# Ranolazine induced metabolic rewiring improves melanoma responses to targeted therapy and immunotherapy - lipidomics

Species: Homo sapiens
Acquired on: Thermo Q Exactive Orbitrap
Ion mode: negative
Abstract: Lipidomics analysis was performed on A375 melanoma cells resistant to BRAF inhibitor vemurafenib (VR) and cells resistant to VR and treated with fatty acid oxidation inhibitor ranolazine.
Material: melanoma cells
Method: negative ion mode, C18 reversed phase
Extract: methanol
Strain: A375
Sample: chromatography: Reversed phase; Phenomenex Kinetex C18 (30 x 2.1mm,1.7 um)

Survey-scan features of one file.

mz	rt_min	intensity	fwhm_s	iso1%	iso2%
281.140	1.77	9.6e3	18	-	-
286.211	1.77	9.4e3	3	-	-
353.270	1.77	9.2e3	4	-	-
154.050	1.77	8.3e3	4	-	-
405.286	1.78	3.8e4	17	-	-
141.054	1.78	1.3e4	2	-	-
325.202	1.78	1.1e4	41	-	-
212.910	1.78	9.0e3	3	-	-
315.254	1.78	5.5e4	15	19	-
277.185	1.78	1.5e4	10	-	-
166.050	1.78	7.9e3	5	-	-
182.921	1.78	7.9e3	4	-	-
152.071	1.79	1.2e4	16	-	-
228.168	1.79	9.0e3	9	-	-
279.164	1.80	5.4e4	5	-	-
539.681	1.80	4.9e4	3	62	-
183.113	1.80	1.1e4	18	-	-
237.150	1.80	1.2e4	24	-	-
383.208	1.80	1.1e4	4	-	-
174.860	1.80	1.1e4	8	-	-
499.328	1.80	9.1e3	5	-	-
151.050	1.80	9.0e3	5	-	-
137.891	1.80	8.7e3	6	-	-
211.929	1.80	8.5e3	3	-	-
387.239	1.80	7.5e3	4	-	-
313.079	1.81	9.1e4	4	-	-
297.047	1.81	5.4e4	5	-	-
412.318	1.81	2.3e4	3	-	-
323.169	1.81	2.0e4	8	-	-
314.078	1.81	2.0e4	4	-	-
381.205	1.81	1.6e4	2	-	-
283.167	1.81	1.4e4	6	-	-
141.055	1.81	1.4e4	9	-	-
369.301	1.81	8.1e3	3	-	-
127.075	1.81	7.6e3	5	-	-
267.197	1.82	1.6e5	17	18	-
355.249	1.82	2.6e4	20	-	-
315.075	1.82	1.4e4	3	-	-
299.044	1.82	1.1e4	7	-	-
457.245	1.82	1.1e4	14	-	-
298.047	1.82	9.9e3	3	-	-
449.239	1.82	7.9e3	2	-	-
568.269	1.83	1.3e4	2	-	-
519.281	1.83	1.1e4	2	-	-
569.274	1.83	9.1e3	4	-	-
162.059	1.83	1.3e4	3	-	-
520.268	1.83	1.2e4	2	-	-
286.211	1.83	1.2e4	4	-	-
515.286	1.83	9.6e3	2	-	-
619.290	1.84	1.6e5	4	29	8
393.172	1.84	2.2e4	6	-	-
396.146	1.84	2.1e4	3	-	-
374.140	1.84	1.9e4	6	-	-
595.290	1.84	1.9e4	7	-	-
343.249	1.84	1.3e4	25	-	-
183.011	1.84	9.9e3	2	-	-
397.227	1.84	1.4e5	4	20	-
197.154	1.84	3.2e4	105	-	-
291.200	1.84	1.4e4	6	-	-
508.673	1.84	1.3e4	4	-	-
137.023	1.84	1.1e4	18	-	-
329.197	1.84	1.0e4	8	-	-
267.124	1.84	1.0e4	14	-	-
357.265	1.84	9.8e3	6	-	-
233.155	1.85	9.2e4	5	15	-
441.253	1.85	7.8e4	4	20	-
257.212	1.85	2.5e4	42	-	-
573.331	1.85	1.9e4	5	-	-
401.255	1.85	1.2e4	19	-	-
403.234	1.85	1.1e4	9	-	-
617.357	1.85	1.0e4	2	-	-
501.271	1.85	9.7e3	3	-	-
485.279	1.86	4.4e4	4	30	-
346.260	1.86	2.3e4	11	-	-
406.289	1.86	1.0e4	8	-	-
459.224	1.86	1.0e4	10	-	-
413.255	1.86	1.0e4	5	-	-
529.305	1.86	2.7e4	4	-	-
291.161	1.86	1.7e4	6	-	-
294.216	1.86	1.2e4	7	-	-
431.192	1.86	1.1e4	4	-	-
235.978	1.87	4.2e4	4	-	-
186.157	1.87	3.3e4	56	-	-
343.228	1.87	1.9e4	4	-	-
247.170	1.87	1.3e4	7	-	-
303.233	1.87	1.1e4	11	-	-
235.134	1.87	1.1e4	15	-	-
209.154	1.87	1.0e4	23	-	-
172.097	1.87	9.6e3	5	-	-
337.238	1.88	1.3e4	26	-	-
441.286	1.88	1.2e4	4	-	-
391.198	1.88	1.1e4	6	-	-
269.227	1.88	8.9e3	2	-	-
555.273	1.88	4.1e4	4	35	-
293.213	1.88	4.0e4	13	-	-
351.216	1.88	2.2e4	11	-	-
445.296	1.88	1.4e4	4	-	-
519.297	1.88	1.1e4	10	-	-
501.307	1.89	9.2e3	3	-	-
127.039	1.89	9.0e3	3	-	-
285.244	1.90	4.4e4	21	-	-
323.190	1.90	2.9e4	4	-	-
645.305	1.90	1.2e4	2	-	-
570.283	1.90	1.1e4	2	-	-
412.318	1.90	9.6e3	3	-	-
271.941	1.90	9.5e3	4	-	-
319.228	1.90	3.5e4	10	-	-
164.034	1.90	1.2e4	2	-	-
325.079	1.91	5.3e4	5	-	-
451.152	1.91	4.4e4	5	28	-
421.227	1.91	2.1e4	3	-	-
326.078	1.91	1.2e4	2	-	-
283.248	1.91	9.9e3	14	-	-
383.244	1.91	9.8e3	5	-	-
139.039	1.91	9.6e3	4	-	-
152.034	1.91	8.3e3	3	-	-
429.334	1.92	4.9e4	5	23	-
337.185	1.92	1.8e4	8	-	-
413.291	1.92	1.8e4	30	-	-
493.265	1.92	1.1e4	8	-	-
283.167	1.92	1.1e4	9	-	-
313.203	1.92	1.1e4	14	-	-
216.124	1.92	9.5e3	6	-	-
282.216	1.92	9.1e3	6	-	-
228.169	1.92	9.1e3	5	-	-
410.238	1.93	1.5e4	2	-	-
177.859	1.93	1.3e4	46	-	-
158.081	1.93	9.2e3	10	-	-
427.343	1.94	1.9e4	15	-	-
219.977	1.94	1.3e4	74	-	-
232.061	1.94	1.0e4	14	-	-
253.108	1.94	1.0e4	15	-	-
526.316	1.95	4.7e4	4	30	-
381.265	1.95	9.6e3	5	-	-
329.125	1.95	8.6e3	4	-	-
517.266	1.95	8.6e3	4	-	-
361.224	1.95	7.5e3	6	-	-
161.913	1.95	4.9e4	98	-	-
515.681	1.95	3.5e4	5	59	-
410.162	1.95	2.7e4	4	-	-
367.216	1.95	2.7e4	4	-	-
411.241	1.95	2.1e4	6	-	-
141.054	1.95	1.3e4	5	-	-
281.213	1.96	4.1e4	17	-	-
407.188	1.96	2.8e4	3	-	-
147.788	1.96	1.7e4	3	-	-
473.276	1.96	1.3e4	43	-	-
223.170	1.96	1.2e4	7	-	-
183.011	1.96	9.6e3	2	-	-
499.293	1.97	1.1e4	5	-	-
132.899	1.97	1.0e4	9	-	-
138.055	1.97	8.6e3	3	-	-
611.037	1.97	3.2e4	2	-	-
571.290	1.97	3.1e4	4	34	-
331.213	1.97	1.2e4	4	-	-
369.192	1.97	1.0e4	12	-	-
496.269	1.98	2.7e4	3	-	-
455.267	1.98	1.5e4	11	-	-
522.284	1.99	6.2e4	8	26	-
345.244	1.99	3.9e4	3	-	-
339.254	1.99	2.2e4	24	-	-
483.274	1.99	2.0e4	6	-	-
341.161	1.99	1.3e4	21	-	-
457.281	1.99	1.3e4	27	-	-
230.977	1.99	1.2e4	7	-	-
483.333	1.99	1.1e4	9	-	-
357.265	1.99	1.1e4	5	-	-
543.319	1.99	9.3e3	3	-	-
499.328	1.99	9.0e3	2	-	-
182.921	1.99	8.9e3	4	-	-
567.299	1.99	1.9e4	9	-	-
441.359	1.99	1.2e4	6	-	-
193.087	1.99	1.2e4	78	-	-
439.307	1.99	9.2e3	11	-	-
141.055	2.00	1.3e4	6	-	-
148.076	2.00	1.1e4	16	-	-
404.151	2.00	1.1e4	4	-	-
475.343	2.01	1.7e4	2	-	-
510.320	2.01	1.4e4	8	-	-
425.291	2.01	1.2e4	20	-	-
267.160	2.01	8.7e3	2	-	-
271.228	2.02	1.6e5	25	16	-
200.858	2.02	7.5e4	63	-	-
443.265	2.02	1.2e4	11	-	-
297.236	2.02	1.2e4	6	-	-
308.008	2.02	9.0e3	4	-	-
337.206	2.02	1.6e5	4	16	-
333.229	2.02	9.4e4	3	19	-
564.097	2.02	5.7e4	4	40	37
597.306	2.03	7.5e4	4	30	-
255.247	2.03	2.0e4	34	-	-
345.192	2.03	1.2e4	5	-	-
431.193	2.03	1.1e4	5	-	-
501.271	2.03	9.6e3	10	-	-
552.331	2.04	9.6e4	8	32	-
250.145	2.04	8.9e4	4	13	-
369.265	2.04	2.1e4	32	-	-
281.175	2.04	1.3e4	18	-	-
328.184	2.04	1.2e4	2	-	-
174.860	2.04	1.1e4	4	-	-
